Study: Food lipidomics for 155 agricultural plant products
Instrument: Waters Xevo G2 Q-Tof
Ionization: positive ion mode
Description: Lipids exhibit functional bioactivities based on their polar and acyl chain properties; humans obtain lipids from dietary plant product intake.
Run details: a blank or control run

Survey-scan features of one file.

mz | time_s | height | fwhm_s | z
338.334 | 689 | 2.4e2 | 2 | -
155.120 | 690 | 4.7e2 | 1 | -
199.169 | 690 | 5.2e2 | 1 | -
167.030 | 690 | 4.4e2 | 2 | -
206.159 | 690 | 3.8e2 | 2 | -
450.353 | 690 | 3.3e2 | 5 | -
139.120 | 690 | 4.3e2 | 3 | -
209.083 | 690 | 3.8e2 | 1 | -
279.156 | 690 | 5.6e2 | 7 | -
427.378 | 690 | 5.1e2 | 2 | -
263.207 | 691 | 2.5e2 | 3 | -
207.164 | 691 | 3.2e2 | 3 | -
151.097 | 691 | 2.5e2 | 3 | -
427.369 | 691 | 3.1e2 | 1 | -
156.139 | 691 | 2.9e2 | 5 | -
195.129 | 691 | 2.1e2 | 2 | -
129.102 | 692 | 6.5e2 | 3 | -
207.160 | 692 | 4.8e2 | 7 | -
169.135 | 692 | 6.1e2 | 3 | -
151.127 | 692 | 3.4e2 | 2 | -
251.183 | 692 | 2.8e2 | 3 | -
183.145 | 692 | 4.0e2 | 4 | -
265.146 | 693 | 2.3e2 | 5 | -
198.163 | 693 | 2.5e2 | 5 | -
151.122 | 693 | 3.3e2 | 2 | -
279.095 | 694 | 3.4e2 | 3 | -
280.167 | 694 | 2.2e2 | 2 | -
155.118 | 694 | 2.8e2 | 3 | -
167.030 | 694 | 4.2e2 | 2 | -
198.158 | 694 | 4.1e2 | 2 | -
156.138 | 695 | 3.0e2 | 2 | -
129.104 | 695 | 2.6e2 | 1 | -
279.165 | 695 | 3.1e2 | 5 | -
207.140 | 695 | 2.1e2 | 2 | -
301.227 | 696 | 3.5e2 | 2 | -
206.155 | 696 | 3.0e2 | 3 | -
129.101 | 696 | 5.7e2 | 3 | -
450.365 | 696 | 2.3e2 | 2 | -
155.075 | 696 | 2.1e2 | 2 | -
125.106 | 697 | 6.0e2 | 2 | -
167.034 | 697 | 5.7e2 | 3 | -
111.091 | 697 | 3.7e2 | 3 | -
137.107 | 697 | 2.5e2 | 5 | -
209.082 | 697 | 2.5e2 | 3 | -
155.110 | 697 | 2.8e2 | 3 | -
199.170 | 697 | 3.7e2 | 3 | -
163.139 | 697 | 3.2e2 | 2 | -
279.155 | 697 | 4.9e2 | 3 | -
205.080 | 697 | 2.5e2 | 1 | -
251.132 | 698 | 2.5e2 | 3 | -
151.121 | 698 | 5.3e2 | 4 | -
207.155 | 698 | 4.3e2 | 2 | -
185.086 | 698 | 2.9e2 | 2 | -
808.738 | 698 | 2.2e2 | 2 | -
170.151 | 699 | 2.9e2 | 3 | -
450.357 | 699 | 4.4e2 | 2 | -
403.231 | 699 | 3.3e2 | 3 | -
156.138 | 699 | 3.1e2 | 2 | -
158.155 | 699 | 2.2e2 | 6 | -
219.174 | 699 | 4.1e2 | 3 | -
251.186 | 699 | 3.4e2 | 5 | -
199.147 | 699 | 2.4e2 | 2 | -
139.122 | 699 | 5.9e2 | 3 | -
243.024 | 699 | 4.5e2 | 1 | -
338.343 | 699 | 3.1e2 | 2 | -
206.150 | 699 | 2.6e2 | 2 | -
199.166 | 700 | 5.1e2 | 4 | -
139.125 | 700 | 5.0e2 | 5 | -
128.109 | 700 | 4.5e2 | 6 | -
237.174 | 700 | 3.9e2 | 1 | -
207.160 | 700 | 4.5e2 | 3 | -
183.150 | 701 | 5.1e2 | 4 | -
251.182 | 701 | 3.9e2 | 4 | -
450.371 | 701 | 2.8e2 | 3 | -
171.135 | 702 | 3.4e2 | 4 | -
274.271 | 702 | 2.0e2 | 3 | -
450.358 | 702 | 2.0e2 | 3 | -
165.138 | 702 | 2.0e2 | 5 | -
151.097 | 702 | 2.6e2 | 3 | -
285.225 | 702 | 1.9e2 | 2 | -
209.083 | 703 | 3.5e2 | 2 | -
137.107 | 703 | 2.4e2 | 6 | -
128.103 | 703 | 2.2e2 | 2 | -
413.267 | 703 | 6.4e2 | 1 | -
305.254 | 704 | 2.1e2 | 3 | -
206.153 | 704 | 2.7e2 | 2 | -
125.109 | 704 | 2.7e2 | 4 | -
450.355 | 704 | 2.3e2 | 3 | -
338.344 | 704 | 2.3e2 | 2 | -
234.055 | 704 | 2.2e2 | 2 | -
309.234 | 704 | 1.9e2 | 2 | -
219.175 | 704 | 3.9e2 | 1 | -
297.245 | 704 | 3.4e2 | 2 | -
248.166 | 704 | 3.8e2 | 1 | -
171.152 | 704 | 3.7e2 | 2 | -
796.728 | 704 | 2.3e2 | 2 | -
185.118 | 704 | 2.1e2 | 3 | -
149.018 | 705 | 5.1e2 | 4 | -
428.382 | 705 | 3.1e2 | 3 | -
251.184 | 705 | 3.0e2 | 3 | -
241.200 | 705 | 4.0e2 | 2 | -
156.138 | 705 | 3.1e2 | 2 | -
219.169 | 705 | 2.8e2 | 1 | -
167.035 | 705 | 6.6e2 | 3 | -
153.137 | 706 | 2.5e2 | 3 | -
158.155 | 706 | 2.1e2 | 4 | -
139.047 | 706 | 2.2e2 | 2 | -
147.923 | 706 | 6.1e2 | 3 | -
207.152 | 706 | 3.8e2 | 3 | -
338.344 | 706 | 3.4e2 | 3 | -
392.282 | 706 | 2.6e2 | 1 | -
170.155 | 706 | 2.4e2 | 3 | -
151.124 | 707 | 4.6e2 | 2 | -
371.321 | 707 | 2.7e2 | 2 | -
251.193 | 707 | 2.6e2 | 2 | -
183.149 | 708 | 4.7e2 | 2 | -
139.120 | 708 | 4.5e2 | 2 | -
436.351 | 708 | 2.4e2 | 3 | -
142.119 | 708 | 2.0e2 | 3 | -
156.113 | 708 | 2.9e2 | 3 | -
137.106 | 708 | 2.0e2 | 3 | -
219.175 | 708 | 3.3e2 | 3 | -
171.135 | 709 | 4.3e2 | 3 | -
285.223 | 709 | 2.3e2 | 3 | -
155.116 | 709 | 4.3e2 | 4 | -
128.108 | 709 | 3.9e2 | 2 | -
428.377 | 709 | 3.7e2 | 2 | -
171.101 | 709 | 2.5e2 | 2 | -
403.229 | 709 | 2.0e2 | 1 | -
183.146 | 709 | 5.3e2 | 3 | -
139.118 | 710 | 5.4e2 | 1 | -
209.079 | 710 | 3.3e2 | 3 | -
427.380 | 710 | 6.1e2 | 7 | -
301.213 | 710 | 5.8e2 | 8 | -
142.124 | 711 | 3.2e2 | 2 | -
197.162 | 711 | 2.1e2 | 2 | -
129.100 | 711 | 4.2e2 | 1 | -
183.140 | 711 | 3.6e2 | 2 | -
185.155 | 711 | 2.6e2 | 2 | -
171.127 | 712 | 2.6e2 | 3 | -
251.185 | 712 | 2.9e2 | 3 | -
125.108 | 712 | 2.6e2 | 4 | -
142.118 | 713 | 4.6e2 | 2 | -
185.116 | 713 | 2.9e2 | 1 | -
129.099 | 713 | 2.5e2 | 2 | -
338.340 | 713 | 5.8e2 | 1 | -
183.099 | 713 | 2.2e2 | 2 | -
209.083 | 713 | 2.4e2 | 2 | -
199.166 | 713 | 3.7e2 | 5 | -
228.197 | 713 | 3.5e2 | 1 | -
167.030 | 714 | 3.2e2 | 3 | -
419.317 | 714 | 3.9e2 | 3 | -
207.160 | 714 | 4.5e2 | 3 | -
171.147 | 714 | 6.3e2 | 2 | -
279.150 | 714 | 3.6e2 | 2 | -
235.168 | 714 | 2.5e2 | 2 | -
206.146 | 715 | 2.2e2 | 3 | -
156.136 | 715 | 3.5e2 | 3 | -
187.123 | 715 | 3.2e2 | 1 | -
248.161 | 715 | 2.7e2 | 3 | -
810.745 | 716 | 2.1e2 | 3 | -
251.129 | 716 | 4.8e2 | 1 | -
198.158 | 716 | 3.9e2 | 2 | -
155.117 | 716 | 3.7e2 | 1 | -
209.079 | 716 | 3.1e2 | 2 | -
170.151 | 716 | 2.7e2 | 2 | -
419.310 | 716 | 2.1e2 | 2 | -
301.214 | 716 | 4.9e2 | 2 | -
371.312 | 716 | 2.2e2 | 1 | -
183.151 | 716 | 5.1e2 | 2 | -
141.093 | 716 | 2.2e2 | 2 | -
125.104 | 717 | 3.6e2 | 10 | -
130.050 | 717 | 2.7e2 | 2 | -
449.338 | 717 | 2.4e2 | 2 | -
169.135 | 717 | 6.0e2 | 3 | -
301.218 | 717 | 5.4e2 | 2 | -
151.120 | 717 | 4.2e2 | 2 | -
156.139 | 717 | 3.2e2 | 2 | -
428.376 | 717 | 2.3e2 | 2 | -
279.160 | 718 | 5.8e2 | 2 | -
237.107 | 718 | 2.5e2 | 2 | -
128.104 | 718 | 4.5e2 | 2 | -
156.136 | 718 | 2.9e2 | 2 | -
139.123 | 718 | 4.4e2 | 2 | -
427.378 | 718 | 6.1e2 | 5 | -
450.357 | 718 | 4.4e2 | 2 | -
207.136 | 719 | 2.2e2 | 1 | -
472.431 | 719 | 2.0e2 | 2 | -
427.371 | 719 | 4.7e2 | 5 | -
114.088 | 719 | 2.7e2 | 3 | -
198.157 | 719 | 2.5e2 | 3 | -
207.165 | 719 | 4.2e2 | 2 | -
188.960 | 720 | 4.8e2 | 4 | -
413.271 | 720 | 4.4e2 | 1 | -
419.306 | 720 | 2.7e2 | 3 | -
149.936 | 720 | 3.3e2 | 2 | -
226.185 | 720 | 3.1e2 | 3 | -
195.118 | 720 | 2.8e2 | 2 | -
237.179 | 720 | 2.6e2 | 4 | -
419.319 | 720 | 2.3e2 | 3 | -
155.115 | 720 | 4.4e2 | 2 | -
139.119 | 721 | 6.3e2 | 4 | -
167.033 | 721 | 4.2e2 | 5 | -
199.164 | 721 | 3.0e2 | 3 | -
137.105 | 721 | 2.9e2 | 3 | -
450.369 | 721 | 2.7e2 | 3 | -
142.115 | 721 | 2.4e2 | 3 | -
782.731 | 721 | 2.0e2 | 3 | -
158.152 | 721 | 4.4e2 | 4 | -
129.097 | 721 | 3.1e2 | 3 | -
237.162 | 721 | 3.1e2 | 1 | -
151.120 | 722 | 4.2e2 | 3 | -
157.124 | 722 | 3.7e2 | 2 | -
207.159 | 722 | 4.3e2 | 6 | -
219.176 | 722 | 3.5e2 | 3 | -
171.132 | 722 | 3.5e2 | 2 | -
301.216 | 722 | 6.2e2 | 5 | -
206.150 | 722 | 2.3e2 | 2 | -
183.138 | 722 | 2.7e2 | 3 | -
114.087 | 722 | 2.3e2 | 3 | -
279.162 | 723 | 4.2e2 | 2 | -
450.351 | 723 | 3.3e2 | 2 | -
131.103 | 723 | 2.3e2 | 3 | -
338.342 | 723 | 3.0e2 | 2 | -
327.201 | 723 | 2.1e2 | 3 | -
419.306 | 724 | 2.9e2 | 4 | -
156.112 | 724 | 2.5e2 | 4 | -
248.162 | 724 | 1.9e2 | 3 | -
167.035 | 724 | 4.8e2 | 3 | -
129.099 | 724 | 3.6e2 | 2 | -
265.140 | 724 | 3.7e2 | 3 | -
413.267 | 724 | 2.3e2 | 4 | -
207.155 | 724 | 5.4e2 | 2 | -
428.386 | 724 | 5.2e2 | 3 | -
198.997 | 724 | 3.8e2 | 2 | -
427.365 | 725 | 3.9e2 | 2 | -
142.120 | 725 | 3.0e2 | 2 | -
170.120 | 725 | 6.0e2 | 2 | -
301.204 | 725 | 5.3e2 | 2 | -
139.123 | 725 | 4.3e2 | 2 | -
219.172 | 725 | 3.5e2 | 4 | -
371.312 | 725 | 2.3e2 | 2 | -
199.170 | 725 | 2.9e2 | 1 | -
183.147 | 726 | 3.7e2 | 6 | -
279.156 | 726 | 5.6e2 | 3 | -
167.030 | 726 | 4.1e2 | 7 | -
198.154 | 726 | 2.9e2 | 2 | -
139.120 | 726 | 4.1e2 | 4 | -
171.149 | 727 | 5.8e2 | 5 | -
209.072 | 727 | 4.1e2 | 2 | -
199.164 | 727 | 3.0e2 | 2 | -
111.089 | 727 | 3.5e2 | 2 | -
156.135 | 727 | 3.1e2 | 3 | -
436.340 | 727 | 4.7e2 | 2 | -
125.095 | 727 | 2.2e2 | 1 | -
428.383 | 728 | 2.2e2 | 1 | -
139.122 | 728 | 6.1e2 | 2 | -
822.760 | 728 | 4.2e2 | 3 | -
251.193 | 728 | 3.4e2 | 2 | -
450.357 | 728 | 2.5e2 | 4 | -
142.128 | 729 | 3.5e2 | 4 | -
392.291 | 730 | 5.1e2 | 2 | -
301.214 | 730 | 4.5e2 | 3 | -
199.170 | 730 | 3.6e2 | 4 | -
450.351 | 730 | 4.1e2 | 2 | -
248.164 | 730 | 3.8e2 | 3 | -
263.202 | 730 | 2.5e2 | 3 | -
279.162 | 730 | 3.9e2 | 3 | -
156.115 | 731 | 3.1e2 | 1 | -
142.122 | 731 | 2.7e2 | 2 | -
167.038 | 731 | 2.5e2 | 2 | -
171.102 | 731 | 2.9e2 | 2 | -
338.335 | 731 | 2.2e2 | 2 | -
193.122 | 731 | 2.7e2 | 2 | -
209.081 | 732 | 3.2e2 | 4 | -
188.203 | 732 | 2.4e2 | 2 | -
128.104 | 732 | 4.1e2 | 6 | -
209.076 | 732 | 2.0e2 | 2 | -
167.035 | 732 | 6.4e2 | 3 | -
302.223 | 732 | 4.3e2 | 2 | -
419.315 | 732 | 2.0e2 | 3 | -
199.167 | 733 | 5.8e2 | 3 | -
237.171 | 733 | 2.4e2 | 3 | -
838.763 | 733 | 2.2e2 | 2 | -
206.152 | 733 | 3.8e2 | 1 | -
139.121 | 734 | 5.0e2 | 4 | -
111.116 | 734 | 3.2e2 | 2 | -
156.140 | 734 | 2.7e2 | 1 | -
391.243 | 734 | 2.1e2 | 2 | -
279.162 | 734 | 5.1e2 | 2 | -
199.158 | 734 | 2.1e2 | 2 | -
427.386 | 734 | 4.5e2 | 2 | -
183.152 | 734 | 4.2e2 | 1 | -
153.133 | 734 | 2.9e2 | 2 | -
128.109 | 734 | 3.8e2 | 6 | -
199.175 | 734 | 2.9e2 | 2 | -
111.090 | 735 | 2.3e2 | 3 | -
155.117 | 735 | 4.5e2 | 3 | -
157.131 | 735 | 2.9e2 | 1 | -
450.370 | 735 | 2.6e2 | 2 | -
156.135 | 735 | 2.4e2 | 1 | -
251.120 | 735 | 2.3e2 | 1 | -
219.173 | 735 | 2.9e2 | 4 | -
392.291 | 735 | 4.8e2 | 2 | -
301.210 | 735 | 4.5e2 | 2 | -
156.115 | 735 | 4.0e2 | 2 | -
158.149 | 735 | 3.6e2 | 1 | -
517.308 | 735 | 2.3e2 | 2 | -
207.155 | 736 | 2.4e2 | 3 | -
137.108 | 736 | 2.8e2 | 2 | -
171.148 | 736 | 6.2e2 | 2 | -
427.385 | 736 | 5.8e2 | 1 | -
413.272 | 736 | 3.4e2 | 4 | -
156.111 | 736 | 2.2e2 | 5 | -
393.286 | 736 | 2.1e2 | 2 | -
118.086 | 737 | 2.6e2 | 2 | -
151.125 | 737 | 6.0e2 | 3 | -
125.110 | 737 | 3.2e2 | 1 | -
371.309 | 737 | 2.9e2 | 2 | -
237.113 | 737 | 2.4e2 | 2 | -
285.223 | 737 | 2.1e2 | 1 | -
251.181 | 737 | 3.3e2 | 2 | -
137.113 | 737 | 2.8e2 | 1 | -
265.146 | 737 | 2.8e2 | 2 | -
241.205 | 738 | 5.1e2 | 2 | -
209.079 | 738 | 2.9e2 | 5 | -
450.355 | 738 | 3.4e2 | 2 | -
158.153 | 738 | 2.8e2 | 2 | -
199.170 | 738 | 2.6e2 | 4 | -
139.124 | 739 | 6.3e2 | 4 | -
279.090 | 739 | 2.4e2 | 3 | -
111.092 | 739 | 3.3e2 | 2 | -
251.194 | 740 | 4.8e2 | 2 | -
301.223 | 740 | 2.7e2 | 2 | -
428.383 | 740 | 2.7e2 | 4 | -
338.344 | 740 | 2.2e2 | 3 | -
167.031 | 740 | 4.5e2 | 3 | -
128.105 | 740 | 3.3e2 | 4 | -
183.151 | 740 | 6.0e2 | 4 | -
392.283 | 740 | 5.9e2 | 3 | -
188.962 | 741 | 6.0e2 | 2 | -
125.107 | 741 | 5.0e2 | 4 | -
151.128 | 741 | 2.9e2 | 2 | -
167.036 | 741 | 4.0e2 | 2 | -
155.118 | 741 | 2.3e2 | 3 | -
156.110 | 741 | 4.8e2 | 2 | -
142.123 | 741 | 4.5e2 | 2 | -
139.120 | 741 | 4.1e2 | 3 | -
251.182 | 741 | 2.1e2 | 2 | -
171.151 | 742 | 6.2e2 | 2 | -
183.152 | 742 | 3.6e2 | 2 | -
207.154 | 742 | 4.6e2 | 2 | -
181.121 | 742 | 4.2e2 | 1 | -
338.339 | 742 | 3.9e2 | 4 | -
111.092 | 743 | 2.8e2 | 2 | -
171.131 | 743 | 5.1e2 | 2 | -
188.196 | 743 | 2.7e2 | 2 | -
137.109 | 743 | 5.0e2 | 2 | -
139.122 | 743 | 3.4e2 | 2 | -
125.110 | 743 | 2.4e2 | 3 | -
129.102 | 744 | 3.4e2 | 3 | -
156.140 | 744 | 3.4e2 | 1 | -
237.189 | 744 | 2.1e2 | 1 | -
155.116 | 744 | 6.4e2 | 3 | -
139.120 | 745 | 6.2e2 | 2 | -
281.247 | 745 | 3.9e2 | 2 | -
197.033 | 746 | 2.6e2 | 2 | -
129.098 | 746 | 2.6e2 | 2 | -
195.120 | 747 | 2.5e2 | 3 | -
129.067 | 747 | 2.3e2 | 3 | -
198.164 | 747 | 2.5e2 | 3 | -
165.135 | 747 | 2.4e2 | 1 | -
114.090 | 747 | 4.2e2 | 2 | -
155.119 | 747 | 3.5e2 | 1 | -
207.159 | 747 | 4.2e2 | 2 | -
206.151 | 747 | 2.2e2 | 5 | -
241.202 | 748 | 6.2e2 | 1 | -
129.104 | 748 | 3.4e2 | 8 | -
392.284 | 748 | 5.0e2 | 2 | -
450.360 | 748 | 3.1e2 | 3 | -
158.153 | 748 | 2.9e2 | 3 | -
338.351 | 748 | 2.6e2 | 3 | -
302.216 | 748 | 2.5e2 | 1 | -
199.169 | 748 | 4.1e2 | 3 | -
156.139 | 748 | 2.9e2 | 2 | -
151.124 | 749 | 3.9e2 | 4 | -
213.150 | 749 | 3.2e2 | 2 | -
171.148 | 749 | 5.8e2 | 4 | -
149.937 | 749 | 3.9e2 | 3 | -
185.119 | 749 | 2.2e2 | 3 | -
139.120 | 750 | 4.2e2 | 4 | -
413.264 | 750 | 3.6e2 | 4 | -
251.127 | 750 | 3.4e2 | 2 | -
111.091 | 750 | 2.0e2 | 1 | -
197.164 | 750 | 2.2e2 | 2 | -
392.291 | 750 | 6.1e2 | 3 | -
413.256 | 750 | 3.7e2 | 2 | -
428.378 | 751 | 2.2e2 | 3 | -
183.145 | 751 | 5.3e2 | 3 | -
450.356 | 751 | 3.5e2 | 3 | -
